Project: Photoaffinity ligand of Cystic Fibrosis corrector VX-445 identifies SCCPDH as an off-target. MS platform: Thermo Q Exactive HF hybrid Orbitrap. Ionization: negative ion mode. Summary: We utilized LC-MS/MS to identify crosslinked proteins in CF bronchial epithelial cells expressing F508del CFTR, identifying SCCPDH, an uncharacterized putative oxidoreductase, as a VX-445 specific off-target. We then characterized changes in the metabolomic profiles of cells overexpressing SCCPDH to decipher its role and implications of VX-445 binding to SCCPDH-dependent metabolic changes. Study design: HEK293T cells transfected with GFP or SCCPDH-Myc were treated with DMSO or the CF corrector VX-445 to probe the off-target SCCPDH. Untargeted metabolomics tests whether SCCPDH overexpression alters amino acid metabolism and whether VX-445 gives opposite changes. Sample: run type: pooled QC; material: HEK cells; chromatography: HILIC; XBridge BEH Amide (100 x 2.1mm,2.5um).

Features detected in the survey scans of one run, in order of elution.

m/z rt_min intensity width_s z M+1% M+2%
168.832 4.49 1.5e5 16 - - -
253.827 4.49 1.5e5 15 - - -
221.842 4.49 1.4e5 15 - - -
261.813 4.49 9.2e4 16 - - -
129.019 4.49 7.8e4 14 - - -
160.834 4.49 7.7e4 10 - - -
315.833 4.49 5.9e4 13 - - -
223.900 4.49 5.4e4 17 - - -
346.055 4.49 3.1e4 15 - - -
154.868 4.49 3.1e4 15 - - -
337.011 4.49 2.6e4 11 - - -
188.981 4.49 2.6e4 16 - - -
139.870 4.49 2.4e4 10 - - -
118.000 4.51 1.1e5 6 - - -
70.946 4.51 7.9e4 17 - - -
72.943 4.51 7.9e4 17 - - -
199.035 4.51 6.8e4 9 - - -
197.796 4.51 6.1e4 7 - - -
195.800 4.51 4.6e4 10 - - -
297.869 4.51 4.5e4 20 - - -
130.889 4.51 4.4e4 8 - - -
299.866 4.51 4.1e4 17 - - -
479.016 4.51 3.0e4 15 - - -
370.995 4.51 2.9e4 9 - - -
263.889 4.51 2.7e4 11 - - -
116.003 4.54 1.6e5 6 - - -
181.837 4.54 1.5e5 5 - - -
127.869 4.54 1.4e5 7 - - -
179.840 4.54 1.4e5 5 - - -
209.833 4.54 1.1e5 5 - - -
96.922 4.54 6.5e4 8 - - -
195.821 4.54 5.3e4 4 - - -
183.834 4.54 5.1e4 3 - - -
150.886 4.54 5.0e4 9 - - -
152.883 4.54 4.6e4 9 - - -
280.070 4.54 4.4e4 5 - - -
197.038 4.54 4.3e4 8 - - -
161.849 4.54 3.2e4 7 - - -
254.997 4.54 2.9e4 5 - - -
215.886 4.54 2.5e4 4 - - -
197.798 4.55 5.3e4 7 - - -
213.889 4.55 3.8e4 4 - - -
163.846 4.55 3.5e4 7 - - -
119.946 4.55 2.8e4 8 - - -
268.801 4.58 2.5e4 7 - - -
170.870 4.61 3.1e4 8 - - -
128.877 4.62 2.8e4 5 - - -
172.867 4.62 2.3e4 5 - - -
141.867 4.62 5.3e4 5 - - -
126.880 4.62 3.7e4 6 - - -
102.957 4.62 3.4e4 6 - - -
143.864 4.62 3.2e4 5 - - -
189.858 4.62 8.3e4 5 - - -
180.899 4.62 2.5e4 6 - - -
235.926 4.63 3.5e4 18 - - -
187.861 4.64 1.3e5 6 - - -
146.938 4.64 6.2e4 21 - - -
267.997 4.64 3.6e4 7 - - -
287.981 4.64 2.8e4 5 - - -
246.015 4.65 5.3e4 6 - - -
152.002 4.65 3.4e4 13 - - -
278.026 4.66 3.4e4 5 - - -
399.102 4.66 4.0e4 4 - - -
277.952 4.67 3.6e4 5 - - -
421.084 4.67 3.5e4 4 - - -
256.044 4.67 3.3e4 6 - - -
240.876 4.67 2.9e4 3 - - -
210.038 4.68 5.9e4 6 - - -
190.060 4.69 2.4e4 7 - - -
128.035 4.69 1.6e5 4 - - -
144.066 4.69 8.9e4 7 - - -
182.991 4.70 3.0e4 5 - - -
282.979 4.70 2.8e4 6 - - -
172.962 4.70 2.4e4 5 - - -
102.056 4.70 2.8e4 7 - - -
106.041 4.71 5.6e4 1 - - -
71.014 4.71 2.7e4 6 - - -
170.045 4.72 5.7e4 7 - - -
597.306 4.75 6.7e4 6 1 37 -
264.060 4.76 6.5e4 10 - - -
379.021 4.76 2.4e4 23 - - -
271.062 4.77 1.4e5 9 1 15 -
471.009 4.77 2.6e4 36 - - -
185.006 4.78 3.4e4 11 - - -
266.057 4.78 2.3e4 10 - - -
276.992 4.78 4.2e4 44 - - -
427.021 4.78 2.3e4 26 - - -
142.050 4.79 3.7e4 5 - - -
413.025 4.79 3.1e4 18 - - -
445.012 4.79 2.8e4 19 - - -
435.192 4.80 1.1e5 8 1 28 -
349.013 4.80 5.0e4 23 - - -
186.998 4.80 2.9e4 19 - - -
380.999 4.80 2.7e4 12 - - -
271.070 4.80 3.7e4 11 - - -
172.112 4.80 2.8e4 5 - - -
154.992 4.80 2.7e4 25 - - -
324.993 4.80 2.5e4 57 - - -
236.999 4.80 2.5e4 15 - - -
247.000 4.80 2.4e4 22 - - -
129.019 4.81 9.7e4 10 - - -
393.035 4.81 4.9e4 8 - - -
148.033 4.81 2.8e4 9 - - -
410.192 4.81 2.7e4 7 - - -
162.982 4.81 2.7e4 21 - - -
299.016 4.82 4.6e4 18 - - -
477.205 4.82 3.6e4 5 - - -
369.035 4.82 3.1e4 15 - - -
447.028 4.82 3.0e4 22 - - -
257.005 4.82 2.8e4 41 - - -
233.004 4.82 2.7e4 23 - - -
486.179 4.82 2.6e4 8 - - -
435.027 4.82 2.4e4 24 - - -
274.089 4.83 1.8e5 11 1 14 -
571.290 4.83 8.1e4 5 1 26 -
130.992 4.83 4.5e4 40 - - -
432.173 4.83 4.4e4 8 - - -
305.023 4.83 3.9e4 15 - - -
286.996 4.83 3.5e4 30 - - -
229.048 4.83 3.1e4 5 - - -
229.937 4.83 2.6e4 13 - - -
205.095 4.83 2.5e4 9 - - -
217.013 4.83 2.4e4 10 - - -
363.028 4.83 2.3e4 21 - - -
146.045 4.83 7.1e4 7 - - -
413.210 4.83 6.4e4 7 - - -
291.007 4.83 6.4e4 41 - - -
116.050 4.83 6.3e4 8 - - -
147.044 4.83 6.1e4 9 - - -
181.991 4.83 5.4e4 7 - - -
409.217 4.83 5.0e4 5 1 40 -
235.004 4.83 4.9e4 10 - - -
119.034 4.83 4.7e4 10 - - -
176.997 4.83 4.4e4 21 - - -
82.954 4.83 4.3e4 12 - - -
367.003 4.83 4.3e4 27 - - -
204.085 4.83 4.0e4 8 - - -
331.022 4.83 3.8e4 14 - - -
301.012 4.83 3.3e4 25 - - -
144.102 4.83 3.2e4 5 - - -
258.109 4.83 2.9e4 4 - - -
268.110 4.83 2.9e4 10 - - -
255.026 4.83 2.5e4 13 - - -
387.009 4.83 2.5e4 38 - - -
359.056 4.84 2.0e5 8 - - -
154.088 4.84 1.7e5 8 - - -
232.059 4.84 7.1e4 11 - - -
241.010 4.84 6.3e4 15 - - -
232.931 4.84 4.8e4 15 - - -
337.029 4.84 3.7e4 15 - - -
495.028 4.84 2.8e4 22 - - -
396.993 4.84 2.6e4 19 - - -
127.000 4.84 2.6e4 13 - - -
503.180 4.84 2.6e4 9 - - -
272.998 4.84 2.3e4 17 - - -
180.989 4.84 2.3e4 44 - - -
144.991 4.85 5.2e4 19 - - -
146.987 4.85 4.3e4 29 - - -
209.004 4.85 4.2e4 18 - - -
194.988 4.85 3.6e4 40 - - -
342.076 4.85 3.2e4 13 - - -
519.028 4.85 3.0e4 19 - - -
136.964 4.85 2.6e4 12 - - -
249.019 4.85 2.6e4 14 - - -
101.024 4.86 8.3e4 8 - - -
351.007 4.86 8.0e4 12 - - -
318.052 4.86 4.1e4 13 - - -
182.987 4.86 2.6e4 19 - - -
223.020 4.86 2.6e4 15 - - -
443.015 4.86 2.5e4 33 - - -
485.025 4.86 2.5e4 23 - - -
515.015 4.86 2.5e4 39 - - -
187.941 4.86 1.3e5 12 - - -
267.010 4.86 5.7e4 19 - - -
360.058 4.86 4.2e4 8 - - -
352.185 4.86 4.2e4 7 - - -
333.018 4.86 4.1e4 18 - - -
174.125 4.86 3.9e4 9 - - -
381.019 4.86 3.9e4 22 - - -
159.029 4.86 2.9e4 5 - - -
131.009 4.86 2.9e4 5 - - -
393.019 4.86 2.6e4 23 - - -
241.113 4.87 3.5e4 9 - - -
459.010 4.87 2.6e4 12 - - -
469.200 4.87 2.4e4 8 - - -
401.213 4.87 2.4e4 9 - - -
451.039 4.87 2.3e4 18 - - -
179.056 4.87 3.9e4 9 - - -
173.118 4.87 2.4e4 10 - - -
172.957 4.88 3.5e4 6 - - -
437.126 4.88 2.6e4 10 - - -
117.019 4.88 2.5e4 13 - - -
387.026 4.88 3.9e4 22 - - -
146.965 4.88 3.7e4 12 - - -
497.025 4.88 2.7e4 23 - - -
445.176 4.88 4.3e4 6 - - -
215.033 4.89 8.7e4 9 - - -
233.078 4.89 5.6e4 5 - - -
308.097 4.89 4.8e4 5 - - -
298.996 4.89 2.8e4 35 - - -
162.998 4.89 2.6e4 22 - - -
317.022 4.89 2.5e4 8 - - -
257.100 4.89 2.5e4 6 - - -
172.130 4.89 3.8e4 3 - - -
547.022 4.89 2.4e4 22 - - -
269.055 4.90 1.1e5 5 - - -
123.901 4.90 3.1e4 61 - - -
230.080 4.90 2.4e4 6 - - -
273.017 4.90 5.3e4 17 - - -
271.052 4.90 3.7e4 5 - - -
217.029 4.90 3.1e4 9 - - -
419.032 4.90 2.9e4 15 - - -
353.004 4.90 2.9e4 53 - - -
299.992 4.90 2.8e4 4 - - -
406.997 4.90 2.6e4 27 - - -
531.009 4.90 2.4e4 18 - - -
386.990 4.90 2.4e4 25 - - -
297.995 4.91 4.0e4 4 - - -
143.045 4.91 3.5e4 4 - - -
335.014 4.91 2.4e4 22 - - -
296.074 4.91 6.2e4 5 - - -
160.841 4.93 1.2e5 6 - - -
154.061 4.93 9.2e4 5 - - -
164.836 4.93 4.2e4 5 - - -
242.078 4.93 3.3e4 9 - - -
198.074 4.94 2.6e4 6 - - -
114.019 4.95 9.1e4 2 - - -
276.018 4.95 4.2e4 5 - - -
174.031 4.96 9.0e4 2 - - -
449.024 4.97 2.5e4 25 - - -
121.040 4.97 2.3e4 34 - - -
263.937 4.97 2.8e4 8 - - -
173.474 4.98 4.2e4 3 - - -
174.609 4.98 3.7e4 3 - - -
131.090 4.98 3.2e4 9 - - -
268.963 4.99 1.0e5 7 1 14 -
115.003 4.99 7.3e4 6 - - -
349.089 4.99 7.2e4 4 1 18 -
175.037 4.99 4.9e4 6 - - -
132.029 4.99 3.3e4 6 - - -
112.040 4.99 9.2e4 6 - - -
156.030 4.99 8.9e4 6 - - -
285.001 4.99 5.8e4 21 - - -
317.007 4.99 5.5e4 22 - - -
188.981 4.99 3.7e4 10 - - -
600.039 4.99 3.3e4 4 - - -
513.019 4.99 2.6e4 21 - - -
242.028 5.00 7.4e4 8 - - -
252.995 5.00 4.7e4 7 - - -
403.007 5.00 3.7e4 5 - - -
114.019 5.01 1.6e5 5 - - -
568.102 5.01 8.6e4 5 1 17 -
393.053 5.01 8.0e4 6 1 18 -
220.988 5.01 5.3e4 6 - - -
302.991 5.01 3.6e4 6 - - -
424.990 5.01 3.8e4 6 - - -
578.057 5.01 2.6e4 4 - - -
590.083 5.02 2.9e4 4 - - -
139.051 5.03 3.0e4 6 - - -
231.999 5.03 2.6e4 9 - - -
264.010 5.03 7.8e4 9 - - -
273.966 5.03 6.1e4 7 - - -
259.018 5.05 3.6e4 5 - - -
415.035 5.05 3.1e4 13 - - -
331.998 5.05 2.4e4 6 - - -
243.062 5.08 7.0e4 6 - - -
325.065 5.09 5.0e4 4 - - -
189.858 5.09 2.6e4 7 - - -
197.066 5.10 7.7e4 16 - - -
295.947 5.10 3.2e4 6 - - -
280.104 5.11 6.4e4 5 - - -
347.047 5.11 5.1e4 6 - - -
257.078 5.11 7.4e4 3 - - -
430.084 5.11 5.2e4 4 - - -
247.994 5.12 3.6e4 6 - - -
346.974 5.12 2.7e4 4 - - -
253.908 5.13 1.0e5 5 - - -
255.905 5.13 6.3e4 5 - - -
227.960 5.13 5.0e4 6 - - -
217.931 5.13 3.2e4 5 - - -
213.013 5.14 8.3e4 6 - - -
160.841 5.14 1.9e5 8 - - -
196.022 5.14 1.9e5 7 - - -
162.838 5.14 1.8e5 8 - - -
164.835 5.14 6.1e4 8 - - -
187.860 5.14 3.2e4 7 - - -
308.099 5.14 1.2e5 6 1 15 -
185.993 5.15 7.4e4 7 - - -
187.991 5.16 2.4e4 7 - - -
146.965 5.22 4.4e4 6 - - -
344.005 5.22 3.0e4 5 - - -
180.972 5.22 2.6e4 7 - - -
276.018 5.22 1.1e5 6 1 10 -
187.037 5.22 8.3e4 12 - - -
361.107 5.22 5.1e4 4 1 14 40
116.928 5.22 4.2e4 14 - - -
189.034 5.22 2.9e4 12 - - -
350.072 5.23 4.1e4 5 1 27 -
429.094 5.23 3.3e4 4 - - -
198.074 5.23 9.5e4 6 - - -
242.052 5.24 4.5e4 6 - - -
265.989 5.24 3.0e4 5 - - -
157.011 5.24 2.8e4 7 - - -
317.021 5.24 2.6e4 6 - - -
282.084 5.24 1.4e5 6 1 12 -
151.060 5.24 1.3e5 14 - - -
102.957 5.24 3.0e4 6 - - -
231.023 5.25 8.2e4 3 - - -
293.049 5.25 4.4e4 6 - - -
326.109 5.26 1.6e5 2 1 12 -
116.035 5.26 8.9e4 3 - - -
315.081 5.26 6.9e4 2 - - -
98.025 5.26 6.8e4 3 - - -
204.004 5.26 3.0e4 2 - - -
282.021 5.26 2.5e4 3 - - -
214.033 5.27 1.4e5 3 - - -
128.959 5.27 1.4e5 2 - - -
269.088 5.27 5.5e4 3 - - -
74.025 5.27 4.8e4 3 - - -
367.136 5.27 2.7e4 2 - - -
104.035 5.27 2.5e4 3 - - -
84.045 5.27 2.4e4 3 - - -
179.056 5.28 1.6e5 7 - - -
331.055 5.28 4.6e4 2 - - -
310.151 5.28 3.5e4 2 - - -
71.014 5.28 2.6e4 7 - - -
208.072 5.28 2.4e4 8 - - -
225.061 5.29 4.1e4 6 - - -
266.088 5.29 2.8e4 4 - - -
230.007 5.29 1.3e5 4 - - -
397.930 5.29 4.8e4 3 - - -
214.048 5.29 4.8e4 4 1 19 -
481.892 5.29 4.8e4 3 - - -
565.853 5.30 4.8e4 3 - - -
649.815 5.31 3.5e4 3 - - -
784.679 5.31 2.4e4 3 - - -
877.626 5.34 3.5e4 12 - - -
128.933 5.36 4.1e4 2 - - -
929.593 5.37 1.0e5 8 1 37 -
1011.057 5.37 3.3e4 7 - - -
118.930 5.37 2.8e4 8 - - -
842.633 5.38 1.8e5 8 - - -
758.671 5.38 1.7e5 7 - - -
844.632 5.38 1.7e5 8 1 54 -
1011.555 5.38 1.4e5 7 - - -
803.652 5.38 1.2e5 7 - - -
971.574 5.38 1.1e5 7 - - -
300.878 5.38 6.4e4 5 - - -
128.597 5.38 6.4e4 3 - - -
845.133 5.38 6.2e4 7 2 148 -
1012.057 5.38 6.2e4 4 - - -
675.709 5.38 5.5e4 6 - - -
129.321 5.38 5.2e4 5 - - -
930.094 5.38 2.3e4 8 2 160 -
1010.556 5.39 6.4e4 8 - - -
801.154 5.39 5.7e4 8 - - -
760.173 5.39 4.5e4 9 - - -
759.173 5.39 4.1e4 7 - - -
972.075 5.39 3.1e4 7 - - -
70.305 5.39 2.7e4 6 - - -
759.671 5.40 2.3e5 8 1 60 27
552.763 5.40 1.7e5 5 - - -
888.611 5.40 1.4e5 6 1 17 15
926.594 5.40 1.2e5 8 - - -
720.687 5.40 1.2e5 5 1 11 -
804.649 5.40 1.2e5 7 1 15 19
468.801 5.40 1.1e5 6 - - -
384.839 5.40 1.0e5 5 - - -
719.690 5.40 9.7e4 6 - - -
887.613 5.40 9.6e4 10 - - -
886.114 5.40 7.5e4 8 1 69 33
885.115 5.40 4.5e4 7 - - -
761.172 5.40 3.7e4 6 1 49 -
927.096 5.40 3.6e4 8 - - -
95.212 5.40 2.5e4 7 - - -
74.222 5.40 2.4e4 6 - - -
636.725 5.41 1.2e5 6 - - -
1012.555 5.41 1.2e5 9 1 68 -
972.572 5.41 8.4e4 8 1 19 -
802.153 5.41 8.1e4 5 1 51 25
928.096 5.41 7.0e4 8 1 78 -
674.710 5.41 5.3e4 9 - - -
1013.055 5.41 4.8e4 5 2 164 -
969.076 5.41 4.7e4 7 1 96 99
843.135 5.41 4.7e4 10 - - -
846.630 5.41 4.2e4 8 - - -
1003.567 5.41 3.1e4 5 - - -
303.349 5.41 3.1e4 4 - - -
718.192 5.41 3.1e4 8 - - -
717.192 5.41 3.1e4 7 - - -
79.635 5.41 2.8e4 6 - - -
112.985 5.43 1.9e5 7 - - -
676.708 5.43 2.8e4 7 - - -
358.851 5.43 2.6e4 17 - - -
128.934 5.43 2.6e4 6 - - -
844.134 5.45 5.9e4 8 - - -
835.646 5.46 3.0e4 11 1 61 -
919.607 5.46 2.5e4 11 1 69 -
834.646 5.48 2.9e4 2 - - -
853.174 5.48 2.4e4 3 1 67 -
